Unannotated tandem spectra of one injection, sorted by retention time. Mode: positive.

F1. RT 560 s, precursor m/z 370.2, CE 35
[329.0(100) 354.4(23) 351.9(22) 325.1(18) 352.7(14) 355.0(13) 195.2(8) 327.2(8) 370.6(8) 356.0(7) 309.8(6) 290.0(6) 261.9(6) 307.3(5) 343.3(5) 330.1(4) 131.0(4) 149.2(4) 231.0(3) 323.9(2) 323.1(2) 346.8(2) 337.9(2)]

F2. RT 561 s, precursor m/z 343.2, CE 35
[325.1(100) 301.8(60) 298.2(43) 327.1(42) 296.9(34) 280.3(24) 311.1(15) 314.9(14) 300.1(12) 307.0(11) 231.0(11) 308.1(10) 298.9(9) 285.0(9) 302.9(8) 225.2(7) 217.8(7) 283.2(6) 199.5(6) 328.1(5) 289.3(5) 247.7(4) 316.0(4) 326.0(4) 145.3(3) 119.2(3) 165.3(2) 251.1(2)]

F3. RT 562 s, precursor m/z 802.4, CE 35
[584.6(100) 477.5(98) 369.0(87) 369.7(82) 476.5(76) 585.4(71) 261.8(33) 583.2(21) 692.6(13) 475.2(12) 583.8(11) 690.9(8) 582.0(7) 261.0(7) 474.2(6) 368.0(6) 691.7(5) 370.4(4) 756.3(4) 580.7(3) 689.7(3) 472.7(3) 760.2(2) 754.5(2) 362.3(2)]

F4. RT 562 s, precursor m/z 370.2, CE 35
[328.9(100) 351.8(46) 325.1(42) 327.1(26) 352.8(22) 355.4(19) 354.1(19) 311.2(18) 307.4(14) 278.1(13) 335.5(11) 324.0(10) 262.1(10) 360.7(9) 177.0(8) 227.2(5) 286.0(5) 244.9(5) 310.5(5) 270.4(5) 191.8(5) 255.4(5) 234.1(4) 356.2(4) 342.0(4) 328.0(4) 281.1(4) 254.2(4) 346.6(3) 312.1(2) 226.0(2) 343.3(2)]

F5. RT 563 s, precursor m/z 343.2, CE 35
[325.0(100) 327.0(35) 261.5(26) 302.0(25) 326.1(18) 328.8(13) 230.3(11) 311.1(10) 297.9(9) 299.1(7) 297.1(7) 239.1(6) 319.9(6) 280.2(6) 289.3(4) 307.1(4) 314.8(3) 334.5(3) 245.2(3) 302.9(2) 231.3(2) 271.1(2) 283.9(2) 283.0(2)]

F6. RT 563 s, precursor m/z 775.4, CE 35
[729.4(100) 649.1(57) 757.5(26)]

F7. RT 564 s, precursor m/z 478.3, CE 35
[459.7(100) 436.9(87) 432.1(45) 364.1(31) 349.5(29) 463.2(23) 282.1(23) 387.9(22) 437.8(16) 455.7(15) 214.8(14) 374.2(13) 433.1(13) 451.0(12) 449.9(12) 388.9(12) 386.4(9) 425.1(8) 194.3(8) 454.4(8) 387.1(7) 461.8(7) 280.3(6) 269.2(5) 421.9(4) 462.5(4)]

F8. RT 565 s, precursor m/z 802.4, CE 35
[369.4(100) 476.8(80) 477.5(74) 585.0(71) 584.0(41) 475.7(31) 261.8(30) 582.9(23) 585.7(23) 692.5(12) 691.4(9) 367.7(8) 368.5(6) 370.1(5) 693.5(5) 261.1(4) 365.8(4) 472.9(4) 581.5(4) 474.5(3) 471.9(3) 690.2(2) 741.2(2)]

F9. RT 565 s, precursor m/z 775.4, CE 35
[753.5(100) 757.0(37) 758.9(19) 506.8(13)]

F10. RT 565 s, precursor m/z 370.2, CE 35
[329.0(100) 351.9(54) 325.1(32) 355.0(26) 328.2(26) 352.8(22) 324.0(20) 327.1(19) 307.1(12) 333.8(9) 350.1(8) 346.2(6) 194.1(6) 342.6(6) 315.1(5) 326.0(5) 311.3(5) 356.1(4) 295.9(4) 312.0(4) 343.4(3) 283.9(3) 347.1(3) 298.0(3) 344.2(3) 172.0(3) 241.2(3) 279.9(2) 305.9(2)]

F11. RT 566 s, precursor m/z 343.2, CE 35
[324.9(100) 298.0(34) 301.9(31) 327.2(28) 296.9(26) 325.8(21) 261.7(11) 301.2(10) 303.1(9) 319.0(8) 273.1(7) 311.2(7) 313.5(6) 213.4(6) 283.3(6) 271.9(5) 212.6(5) 323.3(4) 255.5(4) 239.2(4) 331.3(3) 161.1(3) 319.7(3) 190.3(3) 136.3(3) 126.8(3) 253.1(2) 271.1(2) 280.4(2)]

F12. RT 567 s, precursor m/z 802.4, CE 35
[585.1(100) 369.4(98) 477.5(67) 476.6(42) 584.3(30) 475.5(29) 261.9(22) 583.2(16) 368.4(15) 691.6(10) 261.1(9) 474.4(6) 581.0(5) 367.2(4) 473.1(4) 582.0(3) 692.5(3) 478.2(3) 756.0(2) 577.4(2) 784.2(2) 586.0(2) 690.7(2)]

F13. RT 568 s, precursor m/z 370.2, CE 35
[329.1(100) 351.9(28) 353.2(20) 327.3(16) 325.1(15) 278.0(15) 355.1(13) 354.2(10) 324.0(9) 329.9(8) 307.1(7) 315.3(6) 355.8(6) 343.2(5) 262.0(5) 253.8(4) 284.0(4) 368.5(4) 241.4(3) 327.9(3) 311.1(2) 306.4(2) 176.0(2) 276.2(2)]

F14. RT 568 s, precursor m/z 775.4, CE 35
[729.8(100) 728.6(80) 610.3(68) 536.8(21) 734.5(13)]

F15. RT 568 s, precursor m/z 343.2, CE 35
[325.0(100) 298.1(37) 302.1(24) 327.0(18) 299.1(17) 325.8(12) 261.2(12) 319.7(9) 314.9(8) 311.2(8) 234.7(8) 328.0(7) 180.3(7) 302.8(7) 297.1(7) 320.8(6) 256.0(6) 300.0(5) 270.8(5) 231.1(5) 241.9(5) 245.1(4) 286.8(3) 305.8(3) 251.0(3) 334.5(3) 300.8(3) 230.3(3) 269.0(2) 329.1(2) 213.2(2) 261.8(2)]

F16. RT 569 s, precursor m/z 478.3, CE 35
[459.8(100) 436.6(87) 464.9(41) 431.8(32) 437.4(27) 463.0(23) 450.0(23) 454.8(22) 418.1(14) 415.0(12) 455.5(10) 390.2(10) 425.1(9) 288.3(9) 432.6(9) 390.9(9) 347.0(8) 388.3(8) 440.1(8) 443.5(7) 380.2(5) 368.9(5) 289.0(5) 460.7(4) 433.9(3)]

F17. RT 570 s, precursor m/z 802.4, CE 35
[477.3(100) 584.8(100) 369.1(63) 476.3(54) 369.8(46) 583.6(42) 585.6(35) 261.7(29) 692.3(14) 582.5(10) 475.0(9) 367.9(8) 261.1(7) 473.3(5) 691.1(3) 760.7(2)]

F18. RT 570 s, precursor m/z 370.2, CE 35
[328.9(100) 327.1(28) 323.9(23) 325.1(13) 353.0(13) 351.7(11) 343.0(9) 352.3(7) 354.7(7) 353.9(6) 310.5(6) 261.4(6) 355.7(5) 270.3(5) 227.2(4) 269.4(4) 350.9(4) 177.0(4) 277.4(4) 341.7(4) 279.3(3) 280.1(3) 278.1(3) 239.9(3) 295.9(3) 230.9(3) 281.8(3) 283.0(3) 242.0(3) 306.8(3) 288.8(3) 297.2(2)]

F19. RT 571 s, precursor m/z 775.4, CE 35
[756.5(100) 738.7(91) 730.6(65) 732.5(54)]

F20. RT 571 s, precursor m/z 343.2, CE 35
[325.0(100) 327.2(37) 314.8(21) 298.1(18) 307.6(17) 297.0(15) 327.9(13) 329.0(9) 261.8(9) 299.3(8) 306.0(7) 271.1(7) 320.2(7) 325.9(6) 301.0(6) 121.1(6) 227.2(6) 301.9(5) 311.0(5) 243.9(5) 318.9(4) 235.2(3) 249.6(3) 233.1(3) 179.3(3) 316.0(3) 126.6(3) 323.8(3) 285.3(2)]

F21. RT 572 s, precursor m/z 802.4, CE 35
[477.3(100) 369.5(93) 584.5(88) 585.4(54) 476.7(40) 475.8(34) 368.5(22) 261.2(17) 261.9(15) 581.7(11) 692.3(9) 583.0(7) 370.2(4) 366.6(4) 691.7(3) 763.7(3) 693.2(2) 688.5(2)]

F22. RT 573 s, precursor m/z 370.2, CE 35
[329.0(100) 351.9(29) 346.9(23) 278.1(20) 324.0(20) 325.0(18) 353.1(18) 307.1(17) 355.0(16) 327.1(12) 330.2(9) 311.3(6) 316.7(5) 326.1(5) 280.4(5) 177.0(5) 267.0(4) 282.2(4) 289.9(3) 289.0(3) 312.4(3) 310.0(3) 261.3(3) 342.4(2) 268.2(2) 241.1(2) 341.6(2) 244.2(2)]

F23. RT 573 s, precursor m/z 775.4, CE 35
[728.7(100) 647.9(49) 715.8(46) 759.6(29)]

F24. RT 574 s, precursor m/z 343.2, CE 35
[325.1(100) 328.1(33) 302.0(21) 327.0(18) 261.6(13) 297.2(13) 314.8(13) 307.4(11) 277.4(9) 325.9(8) 298.0(7) 329.1(7) 311.0(5) 264.2(5) 333.7(5) 283.0(4) 312.9(3) 209.2(3) 230.7(3) 233.2(3) 285.1(3) 319.0(3) 227.1(3) 308.0(3) 301.0(3) 267.2(2) 271.1(2) 302.8(2)]

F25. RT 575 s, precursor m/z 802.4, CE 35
[584.8(100) 477.3(78) 369.6(46) 368.9(21) 476.5(17) 261.9(17) 475.7(15) 473.7(6) 583.4(5) 582.7(5) 585.9(4) 474.6(4) 692.8(4) 261.0(4) 784.0(4) 566.2(2)]

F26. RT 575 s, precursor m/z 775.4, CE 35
[752.0(100) 757.5(30) 760.8(28) 623.7(26)]

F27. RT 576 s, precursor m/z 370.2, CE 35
[329.0(100) 352.1(35) 355.0(25) 353.3(17) 324.9(15) 333.6(12) 327.1(10) 328.2(10) 324.2(9) 343.0(7) 346.6(6) 308.2(6) 307.4(5) 294.8(5) 297.9(5) 311.2(5) 330.0(4) 176.9(4) 356.0(4) 278.1(4) 332.1(3) 262.1(3) 318.1(3) 361.4(3) 301.7(2)]

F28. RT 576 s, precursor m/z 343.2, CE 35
[325.1(100) 327.3(41) 298.0(36) 324.5(20) 297.2(17) 261.7(13) 308.0(11) 234.7(10) 315.2(8) 334.5(8) 301.9(7) 311.1(6) 271.0(6) 216.1(6) 300.2(5) 319.8(4) 239.2(4) 251.0(4) 100.9(4) 323.6(4) 156.9(3) 322.8(3) 304.5(3) 212.5(3) 260.3(3) 276.9(3) 295.4(2) 119.2(2) 273.3(2)]

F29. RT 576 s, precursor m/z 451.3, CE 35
[432.5(100) 434.0(33) 410.0(23) 433.1(18) 414.9(15) 359.5(14) 367.1(12) 384.9(12) 435.8(10) 411.0(10) 427.9(9) 404.9(9) 435.2(7) 408.7(6) 405.6(6) 438.3(5) 375.3(5) 377.9(4) 406.4(3) 198.9(2)]

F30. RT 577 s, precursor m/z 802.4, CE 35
[477.2(100) 369.5(88) 585.3(66) 584.2(56) 476.1(30) 261.7(18) 368.8(18) 474.7(14) 582.9(10) 368.2(9) 693.0(9) 581.6(8) 692.1(6) 755.0(4) 260.5(3) 761.8(3) 690.7(3) 766.6(2) 765.6(2) 580.8(2)]

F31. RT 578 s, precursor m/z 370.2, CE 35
[328.9(100) 324.3(24) 351.9(22) 325.2(20) 277.9(19) 355.1(16) 346.7(11) 341.7(8) 295.2(6) 323.0(6) 353.8(6) 352.8(5) 330.1(5) 307.2(5) 215.9(5) 262.0(4) 370.5(4) 337.9(4) 127.2(3) 299.2(3) 177.3(3) 356.2(3) 333.1(3) 328.1(3) 198.3(3) 334.8(2) 343.4(2)]

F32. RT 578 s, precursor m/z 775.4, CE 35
[658.1(100) 738.9(21)]

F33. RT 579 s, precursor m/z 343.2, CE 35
[325.1(100) 302.0(26) 297.0(19) 234.8(12) 326.2(12) 301.1(12) 298.2(11) 261.6(11) 154.3(10) 328.0(9) 343.0(9) 328.9(9) 327.2(8) 303.0(7) 245.1(6) 187.3(4) 230.5(4) 312.0(3) 227.4(3) 241.1(3) 133.1(3) 311.2(3) 194.4(3) 260.3(3) 119.2(2) 201.3(2)]

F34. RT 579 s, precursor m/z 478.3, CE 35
[436.9(100) 459.8(73) 433.1(51) 436.1(46) 463.7(22) 437.8(20) 441.1(19) 340.0(19) 404.0(17) 432.0(16) 370.8(14) 455.2(13) 396.2(12) 396.9(12) 391.0(8) 386.1(8) 453.6(7) 442.7(6) 462.2(5) 325.2(5) 304.2(4) 461.1(4) 454.2(3) 445.8(2)]

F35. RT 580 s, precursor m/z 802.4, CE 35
[369.4(100) 476.7(57) 477.5(49) 584.6(46) 585.5(32) 261.8(21) 583.5(20) 475.2(10) 260.9(6) 691.7(6) 692.6(6) 368.3(5) 474.4(4) 582.0(3) 473.6(3) 581.1(3) 761.3(2)]

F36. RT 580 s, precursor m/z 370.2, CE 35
[329.0(100) 351.9(24) 325.1(24) 355.0(20) 327.1(17) 354.4(12) 310.5(11) 307.3(11) 355.9(11) 346.7(10) 326.1(9) 343.2(7) 170.3(6) 324.3(6) 314.1(6) 278.1(5) 333.8(5) 289.7(4) 262.2(4) 349.1(4) 353.1(4) 283.2(4) 174.6(4) 350.8(3) 339.0(3) 365.1(3) 335.2(3) 311.5(2) 281.8(2)]

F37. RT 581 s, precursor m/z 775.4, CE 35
[757.7(100) 729.8(84) 739.3(57) 750.6(44)]

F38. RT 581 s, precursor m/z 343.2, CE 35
[325.1(100) 302.1(45) 297.0(41) 327.5(39) 261.3(16) 325.9(14) 298.3(13) 329.1(12) 324.4(12) 255.0(9) 262.0(8) 301.0(7) 319.8(6) 303.0(6) 269.1(5) 233.8(5) 234.9(5) 279.9(4) 284.0(4) 271.4(4) 260.2(2) 321.1(2) 229.3(2) 315.1(2)]

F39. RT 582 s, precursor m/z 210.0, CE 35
[191.9(100) 194.1(34) 209.8(11) 169.0(9) 193.2(7) 187.0(2) 195.0(2)]

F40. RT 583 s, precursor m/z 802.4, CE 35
[477.2(100) 369.6(74) 584.3(59) 585.3(51) 475.9(24) 368.7(24) 261.8(17) 583.1(14) 692.6(4) 367.4(4) 473.9(4) 261.1(4) 655.8(3) 474.9(3) 691.5(3) 765.2(2) 690.8(2)]

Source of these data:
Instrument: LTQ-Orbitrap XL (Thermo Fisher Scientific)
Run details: blank or medium control
Title: Physcomitrella patens metabolite analysis using stable isotopes
